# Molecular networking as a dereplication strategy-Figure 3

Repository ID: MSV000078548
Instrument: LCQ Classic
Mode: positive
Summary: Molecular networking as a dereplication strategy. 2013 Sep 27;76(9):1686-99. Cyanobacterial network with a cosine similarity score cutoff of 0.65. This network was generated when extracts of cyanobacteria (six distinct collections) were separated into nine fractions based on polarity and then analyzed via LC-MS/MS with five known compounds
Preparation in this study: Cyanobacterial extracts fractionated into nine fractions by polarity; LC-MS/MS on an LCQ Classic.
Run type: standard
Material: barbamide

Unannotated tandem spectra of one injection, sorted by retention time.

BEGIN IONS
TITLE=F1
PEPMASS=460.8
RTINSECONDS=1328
133.9 17
187.9 3
218.8 100
242.7 18
244.8 3
END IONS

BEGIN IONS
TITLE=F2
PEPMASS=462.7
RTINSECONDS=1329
134.0 13
187.9 3
218.8 100
219.7 7
220.8 4
244.6 11
END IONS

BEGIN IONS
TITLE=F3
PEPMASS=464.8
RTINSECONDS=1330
134.0 20
135.0 4
188.0 6
218.8 100
219.8 38
220.8 16
244.8 4
245.9 4
246.8 10
END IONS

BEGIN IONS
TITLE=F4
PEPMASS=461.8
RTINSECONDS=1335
133.9 12
135.1 6
188.1 5
218.8 100
219.7 40
242.8 11
243.7 3
END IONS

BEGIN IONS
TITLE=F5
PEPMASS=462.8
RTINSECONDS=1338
134.0 14
188.0 5
218.8 100
219.8 10
220.8 4
244.6 13
END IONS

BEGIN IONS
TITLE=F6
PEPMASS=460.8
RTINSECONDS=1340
133.9 17
187.9 3
206.6 4
218.8 100
242.7 12
END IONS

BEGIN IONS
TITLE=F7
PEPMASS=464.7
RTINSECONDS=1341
134.0 11
134.9 4
188.0 4
218.8 100
219.8 25
220.8 11
244.7 5
246.7 6
END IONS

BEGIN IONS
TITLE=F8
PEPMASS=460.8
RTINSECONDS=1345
133.9 12
188.0 6
218.8 100
242.6 11
END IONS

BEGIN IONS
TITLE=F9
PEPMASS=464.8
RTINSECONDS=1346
134.0 12
135.0 3
218.8 100
219.8 28
220.8 9
244.8 3
246.8 11
END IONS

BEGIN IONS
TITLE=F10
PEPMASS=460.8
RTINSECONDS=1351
133.9 13
188.0 5
218.2 5
218.8 100
242.7 12
END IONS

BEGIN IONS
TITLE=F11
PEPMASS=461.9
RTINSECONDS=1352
133.9 15
135.0 14
171.0 3
207.8 3
218.8 100
219.8 56
242.7 15
244.3 7
273.9 3
END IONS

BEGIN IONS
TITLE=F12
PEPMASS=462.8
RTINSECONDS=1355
134.0 19
188.0 4
218.8 100
219.7 10
220.8 6
244.7 12
END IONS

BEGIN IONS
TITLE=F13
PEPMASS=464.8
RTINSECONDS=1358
134.0 17
188.0 6
189.9 6
218.8 100
219.7 29
220.8 13
244.8 6
246.7 9
END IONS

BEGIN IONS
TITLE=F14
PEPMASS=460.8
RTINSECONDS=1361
134.0 12
188.1 8
218.8 100
242.7 11
END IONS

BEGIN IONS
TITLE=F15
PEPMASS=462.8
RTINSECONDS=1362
134.0 13
188.0 8
216.8 8
217.9 3
218.8 100
219.8 9
220.8 4
244.7 12
END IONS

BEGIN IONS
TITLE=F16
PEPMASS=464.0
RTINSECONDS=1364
133.9 17
174.0 3
179.8 5
188.2 10
189.1 4
217.0 5
217.9 6
218.7 69
219.8 100
244.8 11
247.7 3
258.7 4
463.6 4
END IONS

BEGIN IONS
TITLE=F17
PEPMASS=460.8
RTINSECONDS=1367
134.0 16
188.0 6
216.8 17
218.8 100
242.8 18
244.8 8
END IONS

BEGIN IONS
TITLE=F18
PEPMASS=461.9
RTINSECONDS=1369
133.9 25
134.9 4
178.8 4
179.7 4
206.9 3
216.9 14
217.8 9
218.8 100
219.8 79
242.7 20
243.6 6
244.6 3
274.9 15
423.8 7
END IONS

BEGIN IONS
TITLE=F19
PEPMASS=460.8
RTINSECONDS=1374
133.9 19
188.8 3
218.0 3
218.8 100
242.6 13
END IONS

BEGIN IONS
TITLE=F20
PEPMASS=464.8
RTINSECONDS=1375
134.0 10
134.9 4
188.0 5
218.8 100
219.8 32
220.8 16
244.7 3
246.7 7
277.8 4
END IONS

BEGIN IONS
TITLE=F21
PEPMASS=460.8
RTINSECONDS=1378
134.0 16
188.1 4
218.2 3
218.8 100
242.7 16
392.6 4
END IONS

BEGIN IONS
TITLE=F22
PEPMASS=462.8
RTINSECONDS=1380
133.9 16
188.0 3
218.8 100
219.9 8
244.7 11
END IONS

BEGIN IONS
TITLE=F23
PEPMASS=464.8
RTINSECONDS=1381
133.9 13
188.1 5
218.8 100
219.8 28
220.8 11
244.7 4
245.8 5
246.7 14
END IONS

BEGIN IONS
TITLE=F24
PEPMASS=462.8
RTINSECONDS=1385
134.0 16
187.7 4
218.8 100
219.8 11
220.8 4
244.8 5
END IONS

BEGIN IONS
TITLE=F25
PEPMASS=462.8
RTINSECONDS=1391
134.0 16
188.0 8
218.8 100
219.8 14
220.8 9
244.7 9
END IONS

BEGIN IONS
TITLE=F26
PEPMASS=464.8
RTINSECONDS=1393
133.9 11
187.9 4
190.3 3
218.8 100
219.8 36
220.7 12
246.6 3
END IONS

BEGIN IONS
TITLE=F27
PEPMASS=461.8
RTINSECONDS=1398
134.0 19
188.2 9
218.8 100
219.7 23
242.7 7
442.8 4
END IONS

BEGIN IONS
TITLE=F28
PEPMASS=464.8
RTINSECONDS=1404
133.9 11
218.8 100
219.8 31
220.9 12
245.1 11
246.7 5
END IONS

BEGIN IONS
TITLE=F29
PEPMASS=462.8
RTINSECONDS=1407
133.9 15
218.8 100
219.9 8
220.8 4
244.7 13
END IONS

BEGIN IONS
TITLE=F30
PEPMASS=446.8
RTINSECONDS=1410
134.2 12
188.0 13
218.2 8
218.8 100
232.2 4
416.0 9
END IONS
